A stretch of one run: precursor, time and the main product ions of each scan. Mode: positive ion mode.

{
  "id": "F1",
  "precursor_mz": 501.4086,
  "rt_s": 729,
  "ms2": [[60.0838, 5], [88.1133, 220], [89.1123, 6], [102.1286, 146], [103.1305, 15], [111.0938, 26], [381.1810, 10], [413.2639, 111], [414.3016, 18], [419.2361, 9], [441.0579, 7], [441.0905, 16], [441.1192, 10], [441.2474, 14], [484.2902, 7], [484.3554, 7], [501.4041, 1000]]
}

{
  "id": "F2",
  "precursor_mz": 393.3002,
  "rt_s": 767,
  "ms2": [[57.0730, 28], [71.0873, 49], [113.1330, 30], [149.0224, 1000], [150.0264, 843], [151.0280, 565], [167.0331, 106], [168.0364, 117], [169.0381, 77], [262.1503, 23], [263.1538, 28], [280.1627, 68], [281.1640, 102]]
}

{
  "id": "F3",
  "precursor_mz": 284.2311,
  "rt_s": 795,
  "ms2": [[84.0815, 26], [88.1133, 1000], [98.0981, 23], [102.1280, 42], [102.9688, 42], [114.9614, 47], [127.0870, 44], [152.0570, 35], [155.0822, 30], [157.0964, 23], [163.9679, 53], [164.0003, 35], [165.0024, 23], [179.9942, 29], [183.1117, 33], [197.1338, 90], [199.1803, 110], [199.9645, 22], [201.1579, 30], [224.0274, 35], [224.0462, 23], [224.1057, 25], [224.1357, 24], [225.1186, 41], [239.1492, 52], [242.1481, 46], [249.1501, 24], [249.1867, 41], [266.1786, 22], [267.1661, 67], [284.2313, 569]]
}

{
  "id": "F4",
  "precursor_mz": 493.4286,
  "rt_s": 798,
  "ms2": [[60.0833, 23], [102.1285, 1000], [103.1316, 269], [476.2983, 20]]
}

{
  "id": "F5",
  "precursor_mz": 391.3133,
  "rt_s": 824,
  "ms2": [[57.0728, 21], [71.0875, 33], [113.1330, 26], [149.0231, 1000], [167.0338, 134], [261.1476, 26], [279.1588, 79]]
}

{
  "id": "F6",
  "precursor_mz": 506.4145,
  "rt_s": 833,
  "ms2": [[88.1131, 295], [102.1284, 66], [116.1435, 1000], [506.4183, 660]]
}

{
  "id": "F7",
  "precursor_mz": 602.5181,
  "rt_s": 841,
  "ms2": [[88.1130, 1000], [89.0593, 24], [133.0849, 58], [134.0899, 24], [212.1180, 162], [384.3090, 32], [416.2495, 105], [417.2593, 136], [525.2178, 53], [555.2622, 36], [585.4341, 40], [585.4504, 21]]
}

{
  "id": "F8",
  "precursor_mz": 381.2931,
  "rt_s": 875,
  "ms2": [[59.0643, 7], [84.0828, 6], [88.1133, 69], [102.1283, 97], [103.1309, 34], [127.0860, 10], [195.1265, 8], [196.1242, 6], [216.9268, 6], [220.9140, 9], [238.1516, 11], [260.9565, 70], [279.0918, 25], [280.0951, 51], [280.1289, 6], [280.1687, 20], [280.1974, 8], [294.1913, 12], [298.1328, 6], [320.9452, 47], [321.0139, 16], [321.1591, 8], [339.2051, 6], [362.9905, 6], [364.3172, 8], [381.2966, 1000]]
}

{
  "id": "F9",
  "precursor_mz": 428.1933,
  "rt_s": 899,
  "ms2": [[88.1131, 781], [100.1126, 24], [102.1288, 1000], [116.1438, 22], [185.1173, 53], [186.1223, 34], [238.9717, 39], [264.9555, 23], [323.9541, 60], [324.0195, 34], [338.8543, 31], [343.1346, 38], [345.9774, 38], [367.9516, 68], [367.9963, 39], [393.2527, 37], [428.1975, 756]]
}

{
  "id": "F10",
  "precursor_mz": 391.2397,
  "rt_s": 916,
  "ms2": [[57.0730, 20], [71.0876, 32], [113.1333, 25], [149.0233, 1000], [167.0340, 132], [261.1483, 24], [279.1589, 79]]
}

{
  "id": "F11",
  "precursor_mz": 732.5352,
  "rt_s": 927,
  "ms2": [[88.1133, 17], [89.0609, 7], [133.0859, 20], [177.1103, 17], [184.0718, 11], [221.1377, 9], [547.3289, 104], [715.5172, 25], [732.5422, 1000]]
}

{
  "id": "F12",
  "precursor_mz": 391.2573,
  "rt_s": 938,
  "ms2": [[71.0875, 30], [113.1330, 24], [149.0231, 1000], [167.0336, 127], [261.1481, 23], [279.1586, 76]]
}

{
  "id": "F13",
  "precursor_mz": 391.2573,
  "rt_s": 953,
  "ms2": [[71.0876, 31], [113.1333, 24], [149.0234, 1000], [167.0340, 129], [261.1485, 24], [279.1591, 78]]
}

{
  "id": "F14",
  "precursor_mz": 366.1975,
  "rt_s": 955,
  "ms2": [[88.1131, 601], [201.0469, 114], [203.0533, 22], [279.0926, 1000], [366.1980, 334]]
}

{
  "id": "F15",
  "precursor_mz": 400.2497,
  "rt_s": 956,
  "ms2": [[88.1133, 1000], [102.1283, 32], [256.9631, 21], [271.1510, 23], [338.9673, 21], [339.9648, 110], [382.3165, 22], [383.2732, 48], [400.2476, 543]]
}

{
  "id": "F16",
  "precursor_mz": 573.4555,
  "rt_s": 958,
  "ms2": [[59.0630, 172], [88.1133, 24], [102.1243, 7], [413.2653, 10], [415.2805, 35], [453.1808, 56], [513.1309, 10], [513.1706, 20], [513.2197, 29], [538.4896, 28], [556.4229, 13], [573.4612, 1000]]
}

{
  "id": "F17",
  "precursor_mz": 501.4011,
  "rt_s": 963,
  "ms2": [[59.0631, 10], [88.1133, 217], [102.1289, 132], [103.1337, 9], [111.0926, 34], [320.9401, 6], [343.2251, 8], [381.1815, 37], [381.2747, 9], [413.2629, 158], [419.2450, 7], [441.0823, 29], [441.1390, 9], [441.1909, 7], [441.2487, 9], [441.3050, 9], [466.2866, 17], [501.4024, 1000]]
}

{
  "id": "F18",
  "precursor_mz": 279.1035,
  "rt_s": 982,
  "ms2": [[54.9884, 23], [88.1133, 98], [98.9761, 1000], [149.0226, 321], [158.0121, 23], [158.9943, 109], [159.0322, 831], [201.0453, 124], [205.0850, 32], [219.0535, 186], [219.0893, 229]]
}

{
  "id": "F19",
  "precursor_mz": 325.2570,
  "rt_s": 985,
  "ms2": [[84.0823, 54], [88.1132, 1000], [102.1278, 25], [127.0871, 42], [139.0138, 28], [196.1064, 24], [196.1442, 41], [208.1696, 76], [220.9703, 21], [221.0077, 25], [223.1068, 67], [224.1062, 21], [224.1398, 25], [238.1555, 142], [242.1861, 97], [264.9539, 23], [264.9860, 106], [265.9531, 20], [283.1715, 55], [308.2569, 37], [325.2615, 675]]
}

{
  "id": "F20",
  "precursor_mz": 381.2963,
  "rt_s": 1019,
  "ms2": [[60.0845, 5], [84.0822, 8], [88.1135, 81], [102.1288, 99], [103.1312, 34], [127.0866, 8], [135.0027, 5], [195.1234, 9], [196.1249, 15], [211.1176, 8], [233.0036, 7], [238.9289, 8], [259.9403, 14], [260.9563, 112], [276.9706, 13], [279.0909, 27], [280.0969, 65], [280.1646, 11], [280.1986, 9], [294.1681, 6], [298.1543, 8], [320.9384, 46], [320.9756, 7], [321.0109, 34], [321.0608, 8], [321.1371, 12], [321.2059, 8], [364.3118, 14], [381.2974, 1000]]
}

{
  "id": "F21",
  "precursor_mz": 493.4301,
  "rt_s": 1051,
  "ms2": [[60.0832, 23], [102.1285, 1000], [103.1317, 274]]
}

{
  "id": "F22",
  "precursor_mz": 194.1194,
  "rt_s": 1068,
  "ms2": [[58.0682, 32], [77.0401, 35], [79.0555, 11], [107.0494, 198], [135.0437, 505], [135.0923, 30], [152.0833, 16], [176.1069, 13], [194.1170, 1000]]
}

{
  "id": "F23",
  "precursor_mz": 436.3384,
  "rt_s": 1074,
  "ms2": [[57.0736, 12], [71.0881, 18], [84.0829, 42], [85.0921, 15], [88.1129, 145], [113.0644, 11], [149.0230, 539], [153.0658, 13], [167.0338, 38], [196.1379, 15], [234.0763, 16], [279.1564, 44], [288.0529, 27], [307.1780, 19], [313.9897, 28], [335.2022, 29], [349.2238, 20], [353.1424, 30], [353.1768, 70], [353.2471, 70], [391.2862, 369], [393.2474, 31], [401.2176, 64], [419.3071, 87], [419.3221, 65], [436.3379, 1000]]
}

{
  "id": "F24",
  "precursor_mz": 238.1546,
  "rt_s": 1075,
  "ms2": [[84.0819, 136], [88.1132, 1000], [89.1155, 58], [95.0235, 31], [98.9755, 27], [112.0527, 41], [113.0348, 23], [127.0856, 39], [136.9203, 105], [137.0353, 34], [137.0700, 22], [154.0602, 47], [154.0974, 46], [155.0805, 44], [177.9472, 41], [179.0831, 65], [193.1614, 25], [196.1063, 117], [196.1435, 127], [221.1300, 22], [221.1512, 66], [238.1547, 703]]
}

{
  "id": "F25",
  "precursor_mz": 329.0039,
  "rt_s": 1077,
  "ms2": [[59.0622, 23], [80.9744, 44], [88.1132, 79], [98.9846, 978], [102.1285, 28], [162.9296, 56], [165.0397, 36], [174.9910, 391], [176.9887, 219], [180.9750, 28], [181.0549, 28], [183.0752, 38], [200.1343, 35], [209.0150, 20], [242.1501, 41], [247.0037, 22], [250.9993, 277], [252.9966, 445], [255.1225, 28], [268.9735, 43], [269.0009, 43], [269.0230, 47], [269.1660, 32], [269.1959, 27], [270.1462, 92], [294.2082, 20], [295.0258, 23], [311.2089, 24], [312.1502, 78], [312.3063, 21], [329.0033, 1000]]
}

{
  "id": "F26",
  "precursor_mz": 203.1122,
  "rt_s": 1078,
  "ms2": [[82.9993, 1000], [101.0089, 729], [102.1274, 47], [140.1173, 26], [143.0186, 161], [143.0551, 940], [161.0649, 31], [203.1118, 334]]
}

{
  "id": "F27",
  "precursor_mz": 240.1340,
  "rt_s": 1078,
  "ms2": [[84.0810, 22], [85.0407, 252], [88.1131, 20], [111.0536, 12], [127.0861, 522], [139.0955, 13], [149.0272, 11], [153.1029, 42], [154.0951, 17], [155.1157, 21], [156.0417, 22], [164.0747, 11], [170.0941, 23], [180.9768, 37], [181.1354, 15], [195.1210, 34], [198.0896, 58], [198.1193, 51], [223.1088, 12], [223.1330, 25], [223.1553, 13], [240.1341, 1000]]
}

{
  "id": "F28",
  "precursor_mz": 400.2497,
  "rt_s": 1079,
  "ms2": [[88.1127, 1000], [180.9857, 22], [256.9620, 75], [257.9653, 41], [277.9077, 27], [338.9581, 41], [338.9940, 27], [339.9708, 240], [340.0044, 24], [400.2503, 454]]
}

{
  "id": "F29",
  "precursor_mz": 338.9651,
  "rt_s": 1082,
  "ms2": [[88.1128, 33], [98.9756, 306], [102.1293, 57], [114.9200, 30], [114.9632, 22], [127.0847, 24], [154.9323, 44], [156.9288, 40], [158.9031, 47], [158.9433, 25], [158.9959, 518], [159.0323, 181], [174.9376, 162], [180.9768, 81], [198.9611, 35], [214.9534, 53], [216.9483, 35], [216.9859, 109], [218.9245, 137], [218.9592, 60], [219.0171, 271], [219.0531, 226], [219.0900, 64], [234.9969, 51], [236.9356, 31], [238.1236, 24], [256.1281, 41], [256.1628, 27], [256.9638, 619], [258.9469, 23], [278.9409, 27], [278.9572, 26], [278.9838, 52], [279.0497, 84], [279.0769, 75], [338.9667, 1000]]
}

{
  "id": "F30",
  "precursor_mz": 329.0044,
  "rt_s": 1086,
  "ms2": [[80.9758, 48], [88.1151, 60], [98.9847, 1000], [100.9869, 24], [102.1300, 52], [165.0389, 32], [174.9912, 393], [176.9878, 226], [181.0680, 23], [183.0611, 28], [200.1370, 58], [250.9985, 225], [252.9963, 422], [268.9724, 28], [268.9911, 38], [269.0340, 39], [269.1507, 22], [269.1863, 56], [270.1443, 65], [312.1898, 24], [329.0047, 971]]
}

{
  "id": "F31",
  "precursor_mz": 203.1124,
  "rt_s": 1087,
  "ms2": [[82.9988, 988], [101.0092, 750], [101.9554, 37], [102.0926, 30], [111.0063, 43], [143.0180, 136], [143.0551, 1000], [161.0663, 71], [161.0918, 44], [186.1155, 29], [188.1239, 37], [203.1134, 466]]
}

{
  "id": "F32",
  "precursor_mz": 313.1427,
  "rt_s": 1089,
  "ms2": [[65.0398, 38], [88.1128, 43], [91.0551, 762], [100.1132, 25], [102.1279, 32], [121.0320, 44], [149.0231, 1000], [169.1034, 31], [205.0877, 318], [221.1626, 39], [239.0647, 50], [252.9347, 33], [252.9698, 44], [294.9132, 41], [295.2345, 20], [296.1877, 51], [313.1429, 597]]
}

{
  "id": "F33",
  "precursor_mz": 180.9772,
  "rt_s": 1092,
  "ms2": [[54.9872, 68], [61.0669, 328], [77.0384, 31], [79.0760, 78], [97.0749, 60], [98.9761, 800], [102.9678, 111], [103.1110, 120], [105.0287, 18], [121.0995, 19], [121.1230, 500], [123.0838, 97], [123.0968, 39], [139.0513, 134], [139.0898, 113], [140.0019, 222], [152.0547, 97], [163.0273, 45], [180.9778, 1000]]
}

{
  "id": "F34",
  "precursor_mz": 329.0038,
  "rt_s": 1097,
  "ms2": [[59.0628, 16], [62.9675, 17], [80.9741, 32], [88.1139, 43], [98.9845, 782], [102.1307, 31], [157.1028, 43], [174.9915, 292], [176.9871, 189], [180.9789, 18], [181.0483, 22], [183.0797, 26], [208.9854, 49], [226.1120, 16], [242.1496, 22], [250.9972, 173], [252.9948, 312], [256.9601, 17], [268.9554, 34], [269.0041, 64], [270.1487, 37], [292.8285, 18], [312.1176, 19], [312.1526, 32], [329.0042, 1000]]
}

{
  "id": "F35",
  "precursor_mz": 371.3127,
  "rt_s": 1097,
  "ms2": [[59.0636, 1000], [88.1135, 454], [89.1135, 40], [101.0591, 75], [101.1205, 43], [102.1292, 284], [111.0445, 135], [129.0531, 574], [199.1040, 40], [228.1146, 64], [241.1793, 243], [249.0331, 140], [250.9823, 141], [251.0201, 135], [259.1906, 309], [266.9901, 116], [284.1677, 168], [284.1964, 96], [292.8720, 49], [309.0507, 100], [310.9446, 307], [310.9667, 50], [311.0800, 75], [311.0961, 50], [326.2784, 103], [327.0654, 77], [353.1964, 53], [353.2096, 160], [354.1413, 107], [354.1824, 141], [354.2183, 54], [354.3405, 54], [354.3618, 54], [354.3824, 80], [355.0649, 161], [371.3138, 548]]
}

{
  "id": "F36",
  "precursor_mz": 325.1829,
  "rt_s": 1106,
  "ms2": [[59.0652, 30], [84.0819, 72], [88.1130, 1000], [127.0862, 100], [139.0148, 38], [144.9212, 29], [157.0573, 32], [158.9967, 57], [180.1727, 69], [182.0641, 46], [196.1418, 63], [198.1239, 32], [199.0853, 36], [204.9426, 67], [204.9654, 69], [208.1696, 249], [220.9616, 110], [223.1087, 111], [224.1002, 53], [224.1141, 51], [224.1432, 34], [226.1777, 44], [238.1547, 209], [240.1674, 62], [242.1155, 50], [242.1863, 140], [264.9557, 52], [264.9740, 42], [264.9911, 73], [265.0286, 52], [266.1816, 45], [280.0961, 86], [283.1486, 30], [283.1715, 119], [308.2552, 110], [325.1826, 833]]
}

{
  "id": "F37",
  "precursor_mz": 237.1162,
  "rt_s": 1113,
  "ms2": [[54.9885, 39], [84.0809, 23], [88.1131, 201], [96.9955, 29], [98.9759, 1000], [99.0124, 65], [153.0765, 25], [154.0107, 33], [157.0534, 77], [158.9960, 365], [159.0320, 588], [159.0678, 103], [177.0627, 24], [177.0807, 21], [195.0814, 31], [195.1219, 87], [195.1609, 20], [196.1059, 40], [219.0163, 33], [219.0524, 144], [219.0901, 180], [219.1292, 35]]
}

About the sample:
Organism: Rattus norvegicus
Study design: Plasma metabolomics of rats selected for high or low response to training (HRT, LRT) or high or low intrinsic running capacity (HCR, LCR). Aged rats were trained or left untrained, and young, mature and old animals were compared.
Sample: sex: Male; strain: low capacity runner (LCR); treatment: untrained control; material: plasma; time: 126 week of age; method: RP LC-QTOF
Project: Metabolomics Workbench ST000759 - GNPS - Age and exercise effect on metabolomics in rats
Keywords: Metabolomics Workbench, ST000759, MS analysis
Accession: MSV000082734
